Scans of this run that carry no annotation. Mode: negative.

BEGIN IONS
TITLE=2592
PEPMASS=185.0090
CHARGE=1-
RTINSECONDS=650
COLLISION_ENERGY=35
65.013 362
65.997 191
102.008 309
114.008 265
130.003 108
135.944 470
141.019 93
142.003 81
157.998 418
185.009 999
END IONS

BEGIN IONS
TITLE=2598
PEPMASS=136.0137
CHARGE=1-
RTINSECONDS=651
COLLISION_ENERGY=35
65.013 562
65.997 993
93.008 123
109.003 80
109.940 309
136.014 999
END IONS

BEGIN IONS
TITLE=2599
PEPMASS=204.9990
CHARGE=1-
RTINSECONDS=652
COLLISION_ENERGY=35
89.997 48
90.008 96
102.008 94
117.008 31
121.998 40
133.998 999
149.993 740
161.993 93
177.988 186
178.014 136
END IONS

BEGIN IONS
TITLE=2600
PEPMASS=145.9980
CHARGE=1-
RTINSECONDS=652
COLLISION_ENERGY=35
65.997 999
67.000 35
102.008 93
145.998 431
END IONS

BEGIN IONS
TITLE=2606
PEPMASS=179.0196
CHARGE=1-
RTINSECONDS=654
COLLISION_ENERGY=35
65.013 999
65.997 513
93.008 48
108.019 167
109.003 820
126.009 26
136.014 500
152.008 65
161.993 43
179.022 105
END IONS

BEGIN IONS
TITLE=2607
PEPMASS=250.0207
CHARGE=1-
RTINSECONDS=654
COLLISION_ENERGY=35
93.008 90
109.003 167
133.998 74
136.998 89
166.053 141
180.004 999
180.029 467
196.025 70
207.015 139
207.041 70
END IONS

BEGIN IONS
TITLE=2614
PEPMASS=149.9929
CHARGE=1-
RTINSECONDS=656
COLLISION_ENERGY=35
97.987 45
106.003 735
107.006 24
121.998 135
149.993 999
END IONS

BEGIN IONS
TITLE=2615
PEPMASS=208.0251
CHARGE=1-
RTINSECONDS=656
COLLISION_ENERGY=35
126.008 56
153.019 189
165.019 59
179.022 300
180.030 193
181.014 17
190.015 13
206.009 28
208.025 999
END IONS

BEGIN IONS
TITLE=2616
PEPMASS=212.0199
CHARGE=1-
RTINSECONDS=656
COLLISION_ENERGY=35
65.997 43
88.005 57
114.008 62
118.003 39
139.016 175
142.003 36
145.014 34
169.014 69
185.009 999
212.020 461
END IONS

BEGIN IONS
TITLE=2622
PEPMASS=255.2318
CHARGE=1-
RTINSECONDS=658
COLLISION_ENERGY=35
184.025 7
255.232 999
END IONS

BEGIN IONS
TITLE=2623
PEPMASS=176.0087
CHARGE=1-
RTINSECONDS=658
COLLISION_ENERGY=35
65.997 145
77.013 476
90.008 159
105.008 81
121.003 713
133.003 65
148.998 459
149.982 147
167.992 108
176.009 999
END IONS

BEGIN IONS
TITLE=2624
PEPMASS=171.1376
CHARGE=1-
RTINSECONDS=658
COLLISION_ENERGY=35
84.008 44
89.013 57
96.959 71
99.080 39
100.986 40
127.075 156
127.111 96
142.964 66
144.019 276
171.138 999
END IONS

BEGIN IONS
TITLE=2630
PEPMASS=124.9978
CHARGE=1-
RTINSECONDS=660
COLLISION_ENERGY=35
81.008 17
124.998 999
END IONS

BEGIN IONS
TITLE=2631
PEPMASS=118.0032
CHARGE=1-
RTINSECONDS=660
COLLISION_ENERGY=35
59.012 6
65.997 81
75.007 9
76.982 8
118.003 999
END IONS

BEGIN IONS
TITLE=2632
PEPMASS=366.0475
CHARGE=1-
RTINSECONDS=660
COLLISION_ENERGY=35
180.030 999
190.014 97
205.025 190
206.010 74
295.047 777
321.027 72
322.059 272
323.042 301
349.021 252
366.048 911
END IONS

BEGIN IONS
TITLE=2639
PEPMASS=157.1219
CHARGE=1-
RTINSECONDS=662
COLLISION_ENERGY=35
59.012 7
90.970 42
97.065 9
102.008 238
113.019 5
113.059 37
113.095 14
130.003 57
139.075 6
157.122 999
END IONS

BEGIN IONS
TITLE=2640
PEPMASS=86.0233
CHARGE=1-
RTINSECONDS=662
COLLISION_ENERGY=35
56.786 10
59.012 21
84.142 10
86.023 999
END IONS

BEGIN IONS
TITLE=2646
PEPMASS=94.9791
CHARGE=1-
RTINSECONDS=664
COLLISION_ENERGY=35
76.969 999
94.979 652
END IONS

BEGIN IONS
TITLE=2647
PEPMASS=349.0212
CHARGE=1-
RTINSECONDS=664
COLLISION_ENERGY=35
157.014 54
165.019 999
190.014 80
206.010 45
266.021 99
293.032 130
294.016 226
321.026 101
349.020 268
END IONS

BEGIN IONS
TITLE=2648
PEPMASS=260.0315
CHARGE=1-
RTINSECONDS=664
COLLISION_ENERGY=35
190.014 999
206.010 27
217.026 396
260.032 27
END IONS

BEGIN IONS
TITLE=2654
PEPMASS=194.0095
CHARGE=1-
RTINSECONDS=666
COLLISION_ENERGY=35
65.997 999
102.008 463
142.003 29
164.011 25
166.015 31
194.009 719
END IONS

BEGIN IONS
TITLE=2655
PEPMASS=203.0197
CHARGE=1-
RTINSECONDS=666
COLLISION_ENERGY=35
77.013 212
89.013 79
105.008 134
121.003 315
132.019 46
133.003 352
148.014 36
148.998 232
160.014 77
176.009 999
END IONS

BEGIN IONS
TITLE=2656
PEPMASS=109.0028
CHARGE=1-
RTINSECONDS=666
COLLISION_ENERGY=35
64.005 37
65.013 626
65.997 999
66.034 24
67.029 29
81.044 42
81.992 109
109.003 201
END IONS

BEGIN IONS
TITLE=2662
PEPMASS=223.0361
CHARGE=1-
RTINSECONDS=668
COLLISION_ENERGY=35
126.008 70
153.019 360
168.030 63
179.022 27
180.030 999
196.025 38
206.009 260
223.036 212
END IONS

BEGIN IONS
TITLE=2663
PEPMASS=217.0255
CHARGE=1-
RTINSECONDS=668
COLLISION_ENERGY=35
190.014 999
217.025 251
END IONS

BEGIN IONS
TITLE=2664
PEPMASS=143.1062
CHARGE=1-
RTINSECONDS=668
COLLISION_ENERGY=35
71.049 17
73.028 33
83.049 37
89.013 30
97.065 22
99.044 101
99.080 55
100.003 54
125.059 38
143.106 999
END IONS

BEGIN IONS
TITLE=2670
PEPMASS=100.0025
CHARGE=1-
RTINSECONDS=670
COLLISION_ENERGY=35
56.994 36
58.028 36
60.008 16
60.992 17
72.992 717
82.028 28
100.003 999
END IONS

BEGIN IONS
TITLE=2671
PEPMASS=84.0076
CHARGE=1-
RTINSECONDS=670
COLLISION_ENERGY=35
54.327 245
59.286 277
63.883 303
66.340 254
74.076 252
84.008 999
END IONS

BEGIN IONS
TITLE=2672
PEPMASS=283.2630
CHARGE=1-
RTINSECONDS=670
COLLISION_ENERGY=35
135.943 8
166.054 5
190.014 15
229.026 8
256.037 45
283.263 999
END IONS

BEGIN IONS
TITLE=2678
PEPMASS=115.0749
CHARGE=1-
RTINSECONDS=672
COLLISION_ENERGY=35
59.012 78
71.012 33
71.049 432
74.023 28
74.992 24
87.055 23
89.013 27
97.028 50
98.023 33
115.075 999
END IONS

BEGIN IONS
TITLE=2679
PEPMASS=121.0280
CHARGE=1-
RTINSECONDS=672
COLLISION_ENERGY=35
65.997 253
66.033 11
76.038 14
93.033 52
94.028 73
94.992 71
121.028 999
END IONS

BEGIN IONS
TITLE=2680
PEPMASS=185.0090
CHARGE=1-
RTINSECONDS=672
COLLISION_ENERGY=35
65.013 374
65.997 164
102.008 301
114.008 250
130.003 113
135.944 537
141.019 83
141.090 82
157.998 422
185.009 999
END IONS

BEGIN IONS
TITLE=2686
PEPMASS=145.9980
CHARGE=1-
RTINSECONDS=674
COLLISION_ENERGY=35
65.997 999
67.000 29
102.008 87
118.028 21
145.998 439
END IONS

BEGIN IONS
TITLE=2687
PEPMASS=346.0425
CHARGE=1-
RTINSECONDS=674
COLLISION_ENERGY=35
137.939 22
180.030 50
190.014 212
205.025 90
206.009 373
260.032 52
276.026 999
286.011 89
319.032 115
END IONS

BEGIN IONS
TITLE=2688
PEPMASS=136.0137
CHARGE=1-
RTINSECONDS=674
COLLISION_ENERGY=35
65.013 590
65.997 999
93.008 126
109.003 77
109.940 308
136.014 995
END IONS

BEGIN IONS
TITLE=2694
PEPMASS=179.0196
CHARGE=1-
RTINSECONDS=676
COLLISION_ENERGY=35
65.013 999
65.997 562
93.008 50
108.019 200
109.003 843
126.009 22
136.014 522
152.008 60
161.993 41
179.022 89
END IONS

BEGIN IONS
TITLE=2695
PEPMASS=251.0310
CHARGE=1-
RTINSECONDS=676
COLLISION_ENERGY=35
153.019 100
165.019 59
180.004 43
180.030 999
181.007 49
181.033 36
206.009 382
208.025 67
214.925 90
251.031 108
END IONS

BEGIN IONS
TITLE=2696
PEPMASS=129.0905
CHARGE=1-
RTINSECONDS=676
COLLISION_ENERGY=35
57.033 60
59.012 147
65.997 44
83.049 83
85.028 35
85.064 137
86.060 44
88.039 99
111.044 105
129.091 999
END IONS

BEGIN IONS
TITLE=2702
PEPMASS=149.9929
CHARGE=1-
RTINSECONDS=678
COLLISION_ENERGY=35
65.997 21
97.987 43
106.003 757
121.998 127
149.993 999
END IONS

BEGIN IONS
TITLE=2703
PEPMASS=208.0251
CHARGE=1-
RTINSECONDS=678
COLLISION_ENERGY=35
126.008 62
153.019 189
165.019 54
179.022 288
180.030 197
181.014 17
190.014 12
206.010 31
208.025 999
END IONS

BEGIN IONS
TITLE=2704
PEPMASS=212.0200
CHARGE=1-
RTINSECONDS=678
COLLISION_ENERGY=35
65.997 45
88.005 55
114.008 66
118.003 42
139.016 194
142.003 39
145.014 37
169.014 61
185.009 999
212.020 468
END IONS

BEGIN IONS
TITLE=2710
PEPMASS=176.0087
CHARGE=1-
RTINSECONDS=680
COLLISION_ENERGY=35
65.997 62
77.013 457
90.008 62
105.008 62
121.003 811
133.003 56
148.998 283
149.982 42
167.992 25
176.009 999
END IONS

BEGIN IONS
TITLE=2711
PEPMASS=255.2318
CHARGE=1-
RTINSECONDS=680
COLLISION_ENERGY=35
184.025 6
255.232 999
END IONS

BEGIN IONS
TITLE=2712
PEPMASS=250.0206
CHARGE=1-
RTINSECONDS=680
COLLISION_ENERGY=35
93.008 90
109.003 192
136.013 62
136.998 84
166.053 148
180.004 999
180.029 453
206.009 72
207.015 154
222.052 73
END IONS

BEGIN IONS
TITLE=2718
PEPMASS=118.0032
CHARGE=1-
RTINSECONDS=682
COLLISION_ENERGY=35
59.012 8
65.997 84
73.028 5
74.031 13
94.010 6
108.902 6
118.003 999
END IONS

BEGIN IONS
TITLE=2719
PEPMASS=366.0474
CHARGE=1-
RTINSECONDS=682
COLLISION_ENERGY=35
180.030 999
190.014 104
205.025 174
206.009 74
246.052 81
295.047 796
322.059 250
323.042 310
349.021 276
366.048 921
END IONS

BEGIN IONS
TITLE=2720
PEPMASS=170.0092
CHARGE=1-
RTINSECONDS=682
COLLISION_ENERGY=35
65.997 597
118.003 347
126.099 237
127.075 386
142.122 825
142.964 338
144.019 999
152.106 225
153.090 317
170.010 391
END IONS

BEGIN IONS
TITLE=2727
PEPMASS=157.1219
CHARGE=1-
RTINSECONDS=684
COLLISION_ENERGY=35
87.044 9
90.970 52
102.008 232
113.059 31
113.096 12
130.003 59
139.074 7
157.122 999
END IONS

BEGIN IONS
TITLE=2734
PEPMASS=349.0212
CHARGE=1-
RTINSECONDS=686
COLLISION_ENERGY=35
157.014 59
165.019 999
190.014 90
206.010 49
266.021 114
279.028 21
293.032 141
294.015 225
321.026 103
349.020 290
END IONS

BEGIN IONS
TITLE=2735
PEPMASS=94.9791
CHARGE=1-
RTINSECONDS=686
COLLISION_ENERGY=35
76.969 999
94.979 635
END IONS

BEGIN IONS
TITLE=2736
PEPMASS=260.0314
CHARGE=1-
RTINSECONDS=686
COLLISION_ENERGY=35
190.014 999
206.009 22
217.025 385
260.032 23
END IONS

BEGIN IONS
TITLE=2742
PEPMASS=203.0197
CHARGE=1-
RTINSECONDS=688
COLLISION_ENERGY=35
77.013 233
89.013 30
105.008 115
121.003 301
132.019 33
133.003 342
148.014 39
148.998 222
160.014 32
176.009 999
END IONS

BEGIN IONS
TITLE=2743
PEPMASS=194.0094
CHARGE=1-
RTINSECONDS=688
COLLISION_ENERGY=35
65.997 999
102.008 439
118.004 23
142.003 29
164.011 23
166.015 32
194.009 724
END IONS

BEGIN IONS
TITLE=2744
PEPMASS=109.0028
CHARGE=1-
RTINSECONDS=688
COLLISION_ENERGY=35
64.005 26
65.013 616
65.997 999
66.033 20
67.029 38
81.044 35
81.992 98
109.003 172
END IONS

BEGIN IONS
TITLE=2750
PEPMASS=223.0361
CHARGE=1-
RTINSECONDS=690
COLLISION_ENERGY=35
126.008 73
153.019 336
168.030 61
179.022 24
180.030 999
196.025 41
206.009 262
223.036 218
END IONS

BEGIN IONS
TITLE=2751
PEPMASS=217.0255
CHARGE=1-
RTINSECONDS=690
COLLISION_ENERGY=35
190.014 999
217.025 243
END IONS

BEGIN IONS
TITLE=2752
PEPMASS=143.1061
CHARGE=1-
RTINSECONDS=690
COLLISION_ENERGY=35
59.012 21
73.028 35
83.049 25
89.013 24
97.064 24
99.044 81
99.080 44
100.003 60
125.059 37
143.106 999
END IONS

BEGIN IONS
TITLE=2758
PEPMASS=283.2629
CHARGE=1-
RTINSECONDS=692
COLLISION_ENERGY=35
135.944 9
190.014 10
227.023 5
229.027 6
256.037 52
283.263 999
END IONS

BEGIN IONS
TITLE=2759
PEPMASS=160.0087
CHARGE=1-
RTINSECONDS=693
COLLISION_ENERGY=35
65.013 999
65.997 460
77.013 139
89.013 274
90.008 819
105.008 334
116.049 169
117.019 698
133.003 764
133.064 119
END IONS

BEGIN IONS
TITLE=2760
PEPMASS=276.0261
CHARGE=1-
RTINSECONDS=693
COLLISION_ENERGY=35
102.008 30
178.015 39
180.030 76
181.014 28
190.014 153
205.026 157
206.009 999
233.020 30
249.016 36
276.027 92
END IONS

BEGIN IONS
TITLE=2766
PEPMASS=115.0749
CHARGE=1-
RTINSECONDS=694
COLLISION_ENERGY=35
59.012 66
71.012 21
71.049 387
72.044 24
74.023 33
74.992 29
89.013 29
97.028 47
98.023 29
115.075 999
END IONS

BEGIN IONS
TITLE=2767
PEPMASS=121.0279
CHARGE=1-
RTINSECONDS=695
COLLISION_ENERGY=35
65.997 234
66.033 11
79.956 12
93.033 35
94.028 64
94.992 63
108.020 7
121.028 999
END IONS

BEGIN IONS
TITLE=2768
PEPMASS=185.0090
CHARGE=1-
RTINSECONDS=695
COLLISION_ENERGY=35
65.013 370
65.997 194
102.008 306
114.008 269
130.003 113
135.944 598
141.019 93
142.003 89
157.998 395
185.009 999
END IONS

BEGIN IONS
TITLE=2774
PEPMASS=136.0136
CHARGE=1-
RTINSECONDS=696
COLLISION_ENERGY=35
65.013 556
65.997 945
67.000 20
93.008 113
109.003 75
109.940 345
136.014 999
END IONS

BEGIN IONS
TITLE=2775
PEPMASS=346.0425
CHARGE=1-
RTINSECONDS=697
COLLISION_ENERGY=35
135.943 20
180.030 43
190.014 206
205.025 89
206.009 382
260.032 48
276.026 999
286.011 76
319.032 104
END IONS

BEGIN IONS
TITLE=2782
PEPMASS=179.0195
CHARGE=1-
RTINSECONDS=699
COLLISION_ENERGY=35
65.013 999
65.997 539
93.008 45
108.019 186
109.003 839
126.009 27
136.014 486
152.009 65
161.993 37
179.022 112
END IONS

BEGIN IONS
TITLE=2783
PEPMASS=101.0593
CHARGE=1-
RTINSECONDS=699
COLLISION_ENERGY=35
56.994 70
57.033 11
58.028 27
60.008 33
60.992 403
72.992 13
73.028 15
73.995 10
99.041 12
101.059 999
END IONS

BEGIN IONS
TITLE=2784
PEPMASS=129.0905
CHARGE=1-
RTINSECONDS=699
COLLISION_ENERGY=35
57.033 57
59.012 160
65.997 33
83.049 83
85.028 34
85.064 137
88.039 125
111.044 89
112.039 29
129.091 999
END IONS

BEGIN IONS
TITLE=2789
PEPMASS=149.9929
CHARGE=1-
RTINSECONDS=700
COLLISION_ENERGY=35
65.997 17
97.987 35
106.003 744
107.007 23
121.998 154
136.015 21
149.993 999
END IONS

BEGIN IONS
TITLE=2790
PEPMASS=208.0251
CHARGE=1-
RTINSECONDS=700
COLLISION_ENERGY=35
114.008 7
126.008 53
153.019 193
165.019 48
179.022 296
180.030 176
181.014 21
190.014 10
206.010 29
208.025 999
END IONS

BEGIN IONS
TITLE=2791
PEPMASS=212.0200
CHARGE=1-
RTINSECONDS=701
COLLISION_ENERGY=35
65.997 38
88.005 51
114.008 62
118.003 45
139.016 188
142.003 37
145.014 30
169.014 70
185.009 999
212.020 462
END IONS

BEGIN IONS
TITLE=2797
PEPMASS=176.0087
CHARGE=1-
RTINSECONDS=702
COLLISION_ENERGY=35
65.997 41
77.013 438
90.008 48
105.008 74
121.003 787
133.003 55
148.998 285
149.982 39
167.992 20
176.009 999
END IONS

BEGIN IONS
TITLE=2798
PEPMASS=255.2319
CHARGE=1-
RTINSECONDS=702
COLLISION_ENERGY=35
254.918 6
255.232 999
255.288 6
END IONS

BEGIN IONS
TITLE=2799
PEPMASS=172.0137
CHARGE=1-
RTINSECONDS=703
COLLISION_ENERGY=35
65.997 167
78.958 402
102.008 558
114.008 458
121.003 228
128.011 342
155.945 226
156.943 190
160.009 999
164.012 195
END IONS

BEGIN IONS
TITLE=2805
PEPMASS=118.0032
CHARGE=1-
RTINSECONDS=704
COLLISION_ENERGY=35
63.044 7
65.997 76
73.028 10
83.940 8
118.003 999
END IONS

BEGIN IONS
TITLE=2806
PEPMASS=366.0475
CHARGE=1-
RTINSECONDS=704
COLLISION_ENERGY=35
180.030 999
190.014 102
205.025 200
206.009 80
246.052 68
295.047 789
322.058 263
323.042 265
349.021 247
366.048 943
END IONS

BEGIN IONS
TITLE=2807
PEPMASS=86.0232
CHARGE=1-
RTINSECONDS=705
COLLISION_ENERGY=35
54.157 10
56.996 10
59.012 17
63.534 10
64.819 10
86.023 999
END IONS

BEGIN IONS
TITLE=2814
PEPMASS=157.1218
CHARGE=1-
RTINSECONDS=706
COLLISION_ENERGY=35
65.013 9
90.970 46
97.064 5
102.008 217
113.059 29
113.066 5
113.095 11
130.003 60
139.075 8
157.122 999
END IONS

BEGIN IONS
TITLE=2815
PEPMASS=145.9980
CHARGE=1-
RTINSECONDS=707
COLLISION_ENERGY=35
65.997 999
67.000 37
102.008 97
118.028 20
145.998 455
END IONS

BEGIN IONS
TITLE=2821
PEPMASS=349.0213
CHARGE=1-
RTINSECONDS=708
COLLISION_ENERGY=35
157.014 67
165.019 999
190.014 73
206.010 43
266.021 105
293.032 127
294.016 212
321.026 105
349.020 274
END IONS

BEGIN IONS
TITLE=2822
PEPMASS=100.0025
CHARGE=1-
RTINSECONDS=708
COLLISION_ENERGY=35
56.994 45
58.028 29
60.992 20
72.992 590
82.028 20
100.002 999
END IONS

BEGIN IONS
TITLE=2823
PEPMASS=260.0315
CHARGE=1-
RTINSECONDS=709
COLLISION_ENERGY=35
190.014 999
206.009 26
217.026 388
260.032 23
END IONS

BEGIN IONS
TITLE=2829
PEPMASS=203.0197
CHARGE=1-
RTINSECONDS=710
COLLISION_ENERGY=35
77.013 229
89.013 29
105.008 119
121.003 307
132.019 27
133.003 336
148.014 32
148.998 231
160.014 22
176.009 999
END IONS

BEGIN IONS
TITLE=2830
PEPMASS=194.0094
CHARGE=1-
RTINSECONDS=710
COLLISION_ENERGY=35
65.997 999
90.008 22
102.008 467
118.003 28
142.003 32
164.011 32
166.015 31
194.009 748
END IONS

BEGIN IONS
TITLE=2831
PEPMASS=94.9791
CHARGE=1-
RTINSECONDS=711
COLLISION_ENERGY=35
76.969 999
94.979 732
END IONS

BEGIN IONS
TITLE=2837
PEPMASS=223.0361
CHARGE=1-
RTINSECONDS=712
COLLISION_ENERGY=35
126.008 69
153.019 344
168.030 57
179.022 30
180.030 999
196.025 33
206.009 299
223.036 227
END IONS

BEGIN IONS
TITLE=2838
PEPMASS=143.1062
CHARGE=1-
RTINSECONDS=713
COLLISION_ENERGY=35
59.012 21
73.028 26
83.049 28
97.064 24
99.044 80
99.080 50
99.924 39
100.002 52
125.059 47
143.106 999
END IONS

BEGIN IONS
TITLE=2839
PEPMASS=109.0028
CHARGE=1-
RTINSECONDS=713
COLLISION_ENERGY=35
64.005 30
65.013 588
65.997 999
67.029 32
81.044 35
81.992 100
109.003 183
END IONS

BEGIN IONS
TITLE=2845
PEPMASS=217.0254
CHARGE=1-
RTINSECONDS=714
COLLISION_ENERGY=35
190.014 999
191.019 22
217.026 242
END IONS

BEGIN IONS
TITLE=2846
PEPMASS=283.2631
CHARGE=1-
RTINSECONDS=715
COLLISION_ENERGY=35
135.943 10
190.014 13
229.027 8
256.037 51
283.263 999
END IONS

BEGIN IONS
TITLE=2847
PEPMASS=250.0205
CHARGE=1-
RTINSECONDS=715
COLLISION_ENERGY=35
93.008 85
108.019 64
109.003 198
136.997 92
166.053 145
180.004 999
180.029 418
207.015 140
207.041 70
222.052 64
END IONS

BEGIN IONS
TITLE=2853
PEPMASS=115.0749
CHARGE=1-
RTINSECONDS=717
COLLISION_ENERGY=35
59.012 58
71.012 35
71.049 349
72.044 25
74.023 29
74.992 20
89.013 31
97.028 44
98.023 21
115.075 999
END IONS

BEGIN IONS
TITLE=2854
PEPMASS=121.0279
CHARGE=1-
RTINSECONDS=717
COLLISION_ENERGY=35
65.013 7
65.997 250
66.033 8
67.000 9
76.038 7
79.956 10
93.033 44
94.028 67
94.992 92
121.028 999
END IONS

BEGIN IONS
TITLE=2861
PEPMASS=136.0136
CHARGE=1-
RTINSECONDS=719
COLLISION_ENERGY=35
65.013 518
65.997 925
93.008 107
109.003 81
109.940 350
136.014 999
END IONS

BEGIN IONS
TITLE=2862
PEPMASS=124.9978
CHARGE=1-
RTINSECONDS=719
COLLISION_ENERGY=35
81.008 12
124.998 999
END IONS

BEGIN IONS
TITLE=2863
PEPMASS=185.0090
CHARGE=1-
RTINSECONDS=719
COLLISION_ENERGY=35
65.013 357
65.997 176
102.008 301
114.008 261
130.003 110
135.944 626
141.019 82
142.003 83
157.998 389
185.009 999
END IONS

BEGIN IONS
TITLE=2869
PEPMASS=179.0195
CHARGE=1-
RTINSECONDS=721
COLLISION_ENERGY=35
65.013 999
65.997 543
93.008 51
108.019 188
109.003 804
126.008 25
136.014 449
152.008 55
161.993 41
179.022 92
END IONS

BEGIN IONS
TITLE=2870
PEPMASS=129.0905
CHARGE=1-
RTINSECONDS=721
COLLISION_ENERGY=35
57.033 55
59.012 162
65.997 54
83.049 77
85.028 40
85.064 138
86.060 29
88.039 97
111.044 89
129.091 999
END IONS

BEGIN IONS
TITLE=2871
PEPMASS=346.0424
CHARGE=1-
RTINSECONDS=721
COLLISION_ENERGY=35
135.943 24
180.030 54
190.014 196
205.025 73
206.009 355
260.032 58
276.026 999
286.011 77
319.032 100
END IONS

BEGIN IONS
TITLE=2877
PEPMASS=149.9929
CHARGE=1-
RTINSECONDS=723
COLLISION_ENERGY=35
97.987 27
106.003 726
121.998 142
149.993 999
END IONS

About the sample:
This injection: a blank or control run
